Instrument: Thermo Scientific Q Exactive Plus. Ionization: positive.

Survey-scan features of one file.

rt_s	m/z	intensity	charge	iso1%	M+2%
795	268.2997	5.0e5	1	24	-
795	291.1952	2.4e6	1	19	-
795	276.1593	2.2e6	1	16	-
795	272.2218	8.9e5	1	17	-
795	492.3447	6.6e5	2	56	-
795	658.4374	4.7e5	1	41	-
795	438.3061	4.7e5	-	-	-
796	112.0178	2.4e6	-	-	-
796	359.2690	7.9e5	-	-	-
796	470.3321	6.7e5	2	50	-
796	512.3034	6.7e5	1	32	-
796	584.3625	6.3e5	1	30	-
796	668.4683	4.6e5	2	69	-
797	598.4151	5.1e5	1	27	-
798	454.2923	3.7e6	1	21	-
798	732.5456	3.1e6	1	41	11
798	196.1515	1.0e6	-	-	-
798	556.4036	8.4e5	-	-	-
798	411.3618	7.8e5	1	37	-
798	653.5704	5.6e5	-	-	-
798	487.3753	5.4e5	1	36	-
798	715.5194	5.4e5	1	44	-
798	624.4419	5.4e5	2	86	-
798	675.5528	5.3e5	-	-	-
799	429.3723	6.8e5	1	31	-
799	627.4309	5.5e5	1	30	-
799	237.2212	2.1e6	-	-	-
799	556.3687	2.0e6	1	26	7
799	512.3784	1.4e6	1	28	-
799	334.2737	1.4e6	-	-	-
799	368.1880	1.2e6	-	-	-
799	602.4287	6.9e5	2	63	-
799	501.3543	5.6e5	-	-	-
800	496.3389	1.6e6	1	28	-
800	454.3368	4.3e5	-	-	-
801	468.3525	2.0e6	1	25	-
801	279.2316	1.1e6	1	20	-
801	366.2845	8.4e5	-	-	-
801	580.4154	7.4e5	2	61	-
801	410.3107	6.9e5	-	-	-
801	322.2583	4.4e5	-	-	-
802	424.3262	3.2e6	1	25	-
802	380.3001	3.0e6	1	18	-
802	643.1412	2.4e6	1	39	-
802	621.1592	1.8e6	1	39	-
802	558.4021	9.9e5	2	59	-
802	363.2736	8.5e5	-	-	-
802	385.2556	8.1e5	-	-	-
802	429.2817	7.2e5	-	-	-
802	687.1672	6.7e5	-	-	-
802	379.0695	4.5e5	-	-	-
803	454.3883	4.6e5	-	-	-
803	336.2739	4.4e5	-	-	-
803	536.3889	1.2e6	2	45	-
803	358.3675	8.5e5	1	25	-
803	535.3879	6.8e5	-	-	-
803	493.3519	5.8e5	2	36	-
804	431.3110	1.8e6	1	20	-
804	413.3732	1.7e6	1	25	-
804	207.1904	1.1e6	2	24	-
804	514.3757	1.1e6	2	58	-
804	471.3391	9.9e5	2	58	-
804	297.2421	8.2e5	1	22	-
806	570.3840	2.6e6	1	28	-
806	449.3264	2.0e6	2	39	-
806	658.4725	1.8e6	1	35	-
806	492.3627	1.1e6	2	62	-
806	311.1638	8.5e5	-	-	-
806	361.2345	6.2e5	-	-	-
806	427.3135	3.0e6	2	48	-
806	470.3498	1.1e6	2	48	-
806	730.5299	9.0e5	1	40	-
806	642.4412	8.0e5	1	37	-
806	418.8002	5.2e5	-	-	-
807	336.5432	1.6e6	2	40	-
807	599.1152	1.6e6	1	31	-
807	357.0566	1.5e6	2	42	-
807	504.3611	1.2e6	1	32	-
807	405.3003	1.2e6	2	37	-
807	577.1330	9.7e5	1	35	-
807	378.5699	6.0e5	-	-	-
807	565.3918	4.8e5	2	58	-
807	284.3309	4.6e5	-	-	-
808	271.2265	3.7e6	-	-	-
808	235.1691	2.5e6	1	17	-
808	433.1771	2.1e6	-	-	-
808	792.5662	1.6e6	1	46	-
808	452.1999	1.1e6	-	-	-
808	293.2085	9.5e5	-	-	-
808	253.2160	8.4e5	-	-	-
808	448.3368	7.0e5	2	58	-
808	396.7871	4.7e5	-	-	-
809	748.5403	3.5e6	1	44	11
809	322.2585	2.5e6	-	-	-
809	249.1848	2.1e6	-	-	-
809	327.2139	1.6e6	-	-	-
809	543.3767	5.7e5	2	56	-
809	479.3722	4.9e5	-	-	-
809	674.4675	4.6e5	-	-	-
810	401.3409	1.5e6	1	26	-
810	383.3304	8.0e5	-	-	-
810	630.4416	7.6e5	-	-	-
810	349.2581	7.5e5	-	-	-
810	521.3652	6.6e5	2	64	-
810	438.2971	4.9e5	-	-	-
810	454.3367	3.5e6	1	23	-
810	498.3628	2.5e6	1	25	-
810	371.2400	2.0e6	-	-	-
810	542.3888	1.9e6	1	20	20
810	454.3883	1.3e6	1	32	-
810	415.2659	1.2e6	1	24	-
810	665.4434	1.2e6	1	44	-
810	586.4152	1.1e6	-	-	-
810	414.2270	5.9e5	-	-	-
810	642.4053	5.4e5	1	35	-
810	804.5663	5.1e5	1	51	-
810	522.3540	5.0e5	-	-	-
811	643.4621	9.5e5	-	-	-
811	522.3728	8.0e5	-	-	-
811	614.4463	6.3e5	-	-	-
811	499.3520	6.0e5	2	71	-
811	459.2923	5.8e5	-	-	-
812	621.4170	1.8e6	1	30	-
812	599.4353	1.6e6	-	-	-
812	312.2529	8.2e5	-	-	-
812	477.3394	6.7e5	2	50	-
812	697.4890	4.5e5	2	70	-
813	555.4092	3.5e6	1	29	-
813	577.3909	3.2e6	1	30	-
813	500.3598	2.1e6	2	54	-
813	570.4198	1.2e6	-	-	-
813	675.4753	6.3e5	2	55	-
814	478.3471	2.9e6	2	45	-
814	614.4096	2.5e6	1	28	-
814	653.4628	7.7e5	2	64	-
814	427.3564	7.3e5	-	-	-
814	455.3262	4.5e5	-	-	-
814	656.4567	4.5e5	-	-	-
814	526.3936	1.3e6	1	39	-
814	631.4497	9.7e5	2	67	-
814	395.7976	4.3e5	-	-	-
815	281.2472	3.2e6	1	24	-
815	468.3881	1.5e6	-	-	-
815	263.2367	1.2e6	-	-	-
815	269.2083	1.0e6	-	-	-
815	387.2839	8.5e5	-	-	-
815	353.1769	8.2e5	-	-	-
815	247.2263	8.0e5	-	-	-
815	97.4245	6.9e5	-	-	-
815	773.5598	6.7e5	1	39	-
815	685.4722	6.3e5	1	43	-
815	707.4542	6.1e5	-	-	-
815	512.4148	5.8e5	-	-	-
816	151.0962	3.0e6	-	-	-
816	424.3620	2.2e6	1	25	-
816	195.1223	2.2e6	-	-	-
816	482.3679	2.0e6	1	21	-
816	89.0599	1.9e6	-	-	-
816	89.0583	1.7e6	-	-	-
816	239.1485	1.7e6	-	-	-
816	295.2266	1.4e6	-	-	-
816	380.3357	1.2e6	-	-	-
816	85.1000	1.2e6	-	-	-
816	85.1015	1.1e6	-	-	-
816	133.0858	8.8e5	-	-	-
816	410.3467	6.4e5	-	-	-
816	541.5371	6.2e5	-	-	-
816	330.2633	6.1e5	-	-	-
816	283.1748	5.0e5	-	-	-
816	487.3235	4.9e5	-	-	-
816	299.2576	4.8e5	-	-	-
816	506.3597	4.4e5	-	-	-
816	581.3759	4.3e5	-	-	-
817	359.2940	3.4e6	-	-	-
817	438.3417	2.4e6	1	19	-
817	850.6073	1.8e6	1	58	-
817	425.8077	1.5e6	2	61	-
817	146.9801	1.4e6	-	-	-
817	587.4228	1.1e6	2	65	-
817	609.4361	1.1e6	2	75	-
817	436.7988	9.1e5	-	-	-
817	417.2940	6.5e5	-	-	-
817	795.5417	6.2e5	1	71	-
817	443.3513	4.7e5	-	-	-
818	269.2472	1.4e6	-	-	-
818	272.2581	1.1e6	-	-	-
818	532.3829	1.1e6	1	33	-
818	418.2978	1.1e6	-	-	-
818	501.3536	8.7e5	1	34	-
818	412.3081	3.7e6	2	37	-
818	488.3573	2.3e6	1	29	-
818	403.7948	1.7e6	2	55	-
818	414.7858	1.3e6	2	47	-
818	394.3160	1.0e6	1	23	-
819	405.2606	3.2e6	1	23	-
819	227.1276	2.0e6	-	-	-
819	327.1224	1.9e6	-	-	-
819	383.2788	1.9e6	-	-	-
819	565.4099	1.3e6	2	55	-
819	449.2866	9.2e5	-	-	-
819	110.5216	6.5e5	-	-	-
819	384.3104	5.8e5	-	-	-
819	638.4390	5.6e5	2	40	-
819	121.0646	5.6e5	-	-	-
820	543.3967	1.2e6	2	60	-
820	381.7820	8.8e5	-	-	-
820	373.2689	8.1e5	2	32	-
820	219.1743	7.4e5	-	-	-
820	835.1836	7.0e5	1	40	-
820	767.5117	6.8e5	-	-	-
821	628.4257	2.0e6	1	31	-
821	521.3836	1.2e6	2	63	-
821	723.4853	1.2e6	-	-	-
821	700.4828	7.4e5	-	-	-
821	270.2425	7.3e5	-	-	-
821	701.5065	6.4e5	-	-	-
821	644.4570	5.5e5	-	-	-
821	473.3618	4.9e5	-	-	-
822	600.4307	8.1e5	1	26	-
823	679.4589	2.4e6	1	33	-
823	657.4773	1.6e6	1	38	-
823	716.5139	1.2e6	-	-	-
824	499.3714	1.3e6	2	50	-
824	556.4048	1.3e6	1	24	-
824	572.3997	6.1e5	2	58	-
824	700.4461	4.4e5	-	-	-
824	774.5190	4.3e5	-	-	-
825	635.4328	3.1e6	1	37	-
825	613.4510	2.6e6	1	34	-
825	477.3576	1.3e6	2	55	-
825	788.5714	7.8e5	1	53	-
825	129.9873	5.0e5	-	-	-
825	500.3594	9.6e5	-	-	-
825	550.3862	6.2e5	2	85	-
826	478.3469	2.6e6	2	51	-
826	149.0231	2.1e6	-	-	-
826	269.2471	1.2e6	-	-	-
826	528.3733	7.2e5	2	67	-
826	717.5177	5.5e5	-	-	-
826	314.2684	4.8e5	-	-	-
826	526.3180	4.4e5	-	-	-
827	540.5339	1.5e6	-	-	-
827	319.2239	1.2e6	-	-	-
827	110.5216	7.8e5	-	-	-
827	301.1405	7.2e5	-	-	-
827	506.3603	7.0e5	2	46	-
827	447.8210	5.3e5	2	54	-
827	862.6072	5.3e5	1	70	-
828	456.3341	3.4e6	2	50	-
828	297.2420	2.6e6	1	17	-
828	563.3547	1.0e6	-	-	-
828	769.1740	8.4e5	-	-	-
828	339.1572	7.7e5	-	-	-
828	792.1597	7.7e5	-	-	-
828	341.2060	7.4e5	-	-	-
828	90.9765	6.9e5	-	-	-
828	337.1570	5.7e5	-	-	-
828	479.3726	5.3e5	-	-	-
828	704.9979	4.9e5	-	-	-
829	455.3237	3.5e6	-	-	-
829	672.4514	2.6e6	1	32	-
829	672.4870	1.8e6	1	39	-
829	279.2315	1.5e6	-	-	-
829	463.3417	1.1e6	-	-	-
829	228.2320	1.1e6	-	-	-
829	850.6058	9.4e5	-	-	-
829	425.8075	8.6e5	-	-	-
829	682.4835	6.8e5	-	-	-
829	413.3408	5.7e5	-	-	-
829	455.8466	4.8e5	-	-	-
829	336.2738	2.0e6	-	-	-
829	526.4303	1.9e6	-	-	-
829	341.2293	1.9e6	-	-	-
829	319.2474	7.2e5	-	-	-
829	414.7861	7.1e5	-	-	-
829	688.4840	6.1e5	-	-	-
829	484.3469	6.0e5	-	-	-
830	806.5815	3.5e6	1	34	-
830	385.2554	2.2e6	1	28	-
830	412.3079	1.9e6	2	45	-
830	403.7946	9.4e5	-	-	-
830	290.2683	8.5e5	-	-	-
830	644.4573	7.7e5	-	-	-
830	704.4958	6.3e5	-	-	-
830	714.4979	4.5e5	-	-	-
831	381.1690	1.7e6	-	-	-
831	600.4306	1.4e6	-	-	-
831	89.0584	1.4e6	-	-	-
831	475.3021	1.1e6	-	-	-
831	113.5915	9.2e5	-	-	-
831	660.4697	6.6e5	2	81	-
831	344.2792	6.2e5	-	-	-
831	682.9838	5.0e5	-	-	-
831	765.4938	4.4e5	-	-	-
832	512.3780	2.3e6	1	36	-
832	326.1960	1.7e6	-	-	-
832	556.4045	1.7e6	1	32	-
832	429.2817	1.2e6	-	-	-
832	303.1801	8.5e5	-	-	-
832	438.3781	3.6e6	1	30	-
832	723.4853	2.3e6	-	-	-
832	89.0600	1.0e6	-	-	-
832	551.3939	1.0e6	-	-	-
832	473.3074	7.2e5	-	-	-
832	431.2765	6.9e5	-	-	-
833	848.6285	3.4e6	1	47	14
833	529.3808	2.4e6	-	-	-
833	679.4588	2.4e6	1	46	-
833	499.3386	1.8e6	-	-	-
833	494.3829	1.6e6	-	-	-
833	477.3566	1.4e6	-	-	-
833	424.8182	1.3e6	2	38	-
833	165.0910	1.2e6	-	-	-
833	97.4241	1.1e6	-	-	-
833	545.3651	1.0e6	-	-	-
833	638.4572	9.3e5	2	73	-
833	435.8095	8.4e5	-	-	-
833	416.8066	4.4e5	-	-	-
834	394.3517	1.5e6	-	-	-
834	632.4000	1.1e6	-	-	-
834	616.4429	8.7e5	2	93	-
834	535.3809	4.8e5	2	58	-
835	431.3512	8.4e5	-	-	-
836	569.4246	3.7e6	-	-	-
836	327.2501	3.5e6	-	-	-
836	501.3385	2.9e6	-	-	-
836	507.3678	2.7e6	2	59	-
836	686.4671	2.1e6	1	42	-
836	588.3729	1.9e6	-	-	-
836	655.4580	1.8e6	1	41	-
836	594.4312	1.0e6	2	59	-
836	853.5825	5.4e5	1	63	-
836	213.1845	2.3e6	-	-	-
836	227.2002	2.3e6	-	-	-
836	396.2188	2.0e6	1	25	35
836	341.2835	2.0e6	1	29	-
836	471.3456	1.8e6	-	-	-
836	199.1688	1.6e6	-	-	-
836	185.1533	1.6e6	-	-	-
836	181.1583	1.4e6	-	-	-
836	153.1271	1.4e6	-	-	-
836	400.3203	1.3e6	-	-	-
836	167.1427	1.2e6	-	-	-
836	149.1322	1.1e6	-	-	-
836	135.1165	9.7e5	-	-	-
836	177.1635	8.2e5	-	-	-
836	157.1222	7.8e5	-	-	-
836	323.2726	7.8e5	-	-	-
836	338.3413	5.4e5	-	-	-
837	732.5452	3.7e6	1	42	10
837	758.5236	1.2e6	-	-	-
837	572.4174	1.1e6	2	75	-
837	476.8413	5.7e5	-	-	-
838	500.3212	2.5e6	-	-	-
838	526.4303	1.5e6	-	-	-
838	353.2448	9.5e5	-	-	-
838	431.3148	8.2e5	-	-	-
838	261.2422	8.1e5	-	-	-
838	465.8200	7.9e5	-	-	-
838	764.4782	5.4e5	-	-	-
839	417.3357	2.4e6	-	-	-
839	454.8287	1.4e6	2	79	-
839	391.2835	1.4e6	1	18	-
839	908.6501	1.1e6	1	45	-
839	457.2945	7.8e5	-	-	-
839	97.4249	7.8e5	-	-	-
839	89.0584	7.4e5	-	-	-
839	583.4093	4.4e5	-	-	-
839	413.2867	3.4e6	1	24	-
839	482.4040	2.3e6	1	28	-
839	85.1001	1.8e6	-	-	-
839	774.5560	1.6e6	1	45	-
839	85.1015	1.3e6	-	-	-
839	427.3566	1.1e6	-	-	-
839	391.3045	6.4e5	-	-	-
839	693.4736	6.3e5	-	-	-
839	623.4328	5.3e5	-	-	-
839	601.4202	4.7e5	-	-	-
839	832.5614	4.6e5	-	-	-
839	554.0590	4.4e5	-	-	-
840	864.6236	3.4e6	1	47	18
840	438.3783	2.9e6	1	32	-
840	432.8155	2.7e6	2	34	-
840	443.8067	2.0e6	-	-	-
840	550.4045	1.4e6	2	58	-
840	394.3520	1.3e6	-	-	-
840	720.4509	1.0e6	-	-	-
840	165.1120	8.7e5	-	-	-
840	165.0908	6.7e5	-	-	-
840	424.3013	6.5e5	-	-	-
840	102.5852	4.9e5	-	-	-
841	456.2949	2.6e6	-	-	-
841	512.3785	1.9e6	-	-	-
841	461.2502	1.7e6	-	-	-
841	528.3912	1.4e6	2	60	-
841	846.6131	9.6e5	1	39	-
841	579.4072	6.3e5	2	49	-
841	484.3480	5.6e5	-	-	-
841	825.5535	4.9e5	-	-	-
842	410.8028	2.5e6	2	44	-
